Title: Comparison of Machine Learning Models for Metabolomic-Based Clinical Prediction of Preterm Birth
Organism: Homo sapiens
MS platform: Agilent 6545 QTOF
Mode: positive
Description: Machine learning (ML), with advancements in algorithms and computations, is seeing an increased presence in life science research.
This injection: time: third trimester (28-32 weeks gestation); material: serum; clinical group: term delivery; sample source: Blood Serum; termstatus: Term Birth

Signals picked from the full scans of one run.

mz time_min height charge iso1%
108.041 1.36 1.5e3 - -
173.078 1.37 1.2e4 1 7
89.507 1.37 8.2e3 - -
155.081 1.43 1.2e3 - -
158.962 1.44 5.6e3 - -
90.008 1.44 1.1e3 - -
88.932 1.50 1.2e3 - -
141.958 1.51 7.7e3 - -
97.969 1.51 1.3e3 - -
182.984 1.52 2.1e3 - -
203.008 1.53 3.2e4 1 4
86.096 1.67 1.6e3 - -
245.099 1.67 1.5e3 - -
132.102 1.68 1.6e4 - -
154.047 1.71 7.9e3 - -
149.018 1.71 1.1e3 - -
235.033 1.73 1.9e3 - -
212.088 1.78 1.2e3 - -
185.078 1.81 8.4e3 1 7
149.019 1.84 1.3e3 - -
191.029 1.88 1.2e3 - -
140.068 1.88 8.4e3 - -
169.047 1.88 7.5e3 1 6
189.102 1.90 4.1e3 - -
294.154 1.93 7.5e3 1 12
100.112 1.93 3.1e3 - -
167.031 1.94 2.0e3 - -
198.074 2.00 1.3e3 - -
147.030 2.14 1.4e3 - -
84.959 2.15 3.0e3 - -
161.018 2.18 1.1e3 - -
245.099 2.19 4.1e3 1 11
138.091 2.21 1.2e3 - -
186.112 2.24 3.4e3 1 12
132.004 2.28 4.8e3 - -
194.079 2.32 3.0e3 - -
187.093 2.37 2.3e3 - -
103.054 2.45 7.7e3 - -
131.049 2.45 1.0e3 - -
166.086 2.45 2.1e5 1 6
120.081 2.45 1.0e5 1 5
186.956 2.53 1.0e3 - -
213.073 2.59 2.8e3 1 11
100.075 2.60 1.3e4 1 5
122.057 2.60 9.4e3 1 6
154.084 2.62 2.5e4 1 5
158.002 2.62 1.9e3 - -
61.007 2.62 1.5e3 - -
132.102 2.63 3.0e3 - -
125.986 2.69 6.7e3 - -
183.063 2.74 5.0e3 1 7
201.109 2.78 1.3e4 1 7
229.069 2.83 1.0e3 - -
201.073 2.84 3.5e3 - -
154.084 2.84 2.3e3 - -
100.075 2.84 1.0e3 - -
184.169 2.89 1.9e3 - -
217.105 2.92 6.3e4 1 5
157.083 2.93 1.9e4 1 6
239.138 2.93 9.9e2 - -
187.094 2.98 1.8e3 - -
181.071 3.05 1.1e4 1 7
151.039 3.05 1.2e3 - -
130.526 3.05 1.1e3 - -
170.118 3.05 1.9e3 - -
110.012 3.05 9.9e2 - -
168.063 3.06 1.8e3 - -
301.125 3.08 2.4e3 1 14
201.110 3.10 5.2e4 1 6
197.078 3.11 3.0e3 - -
231.169 3.11 2.0e3 - -
157.084 3.13 3.7e4 1 5
185.042 3.18 1.5e3 - -
302.195 3.18 7.2e3 1 13
376.232 3.18 2.1e3 1 23
207.110 3.19 1.6e3 - -
223.057 3.20 1.4e3 - -
239.139 3.23 1.3e3 - -
187.094 3.25 9.4e3 1 7
169.083 3.26 1.5e3 - -
229.068 3.27 3.6e3 - -
258.169 3.29 2.1e3 1 14
185.078 3.35 1.6e3 - -
243.183 3.37 8.9e3 2 27
224.089 3.37 3.9e3 - -
197.078 3.37 8.7e3 1 7
485.356 3.37 1.4e3 1 29
303.140 3.39 2.1e3 - -
261.131 3.40 4.1e4 1 7
157.084 3.41 1.2e5 1 4
183.063 3.43 1.5e3 - -
263.136 3.43 1.0e3 - -
441.331 3.45 1.1e3 1 35
221.170 3.45 5.8e3 2 29
159.091 3.45 1.9e3 - -
205.097 3.46 1.0e5 1 7
188.071 3.46 8.8e4 1 7
146.060 3.46 2.8e3 - -
118.065 3.46 2.3e3 - -
144.081 3.46 2.2e3 - -
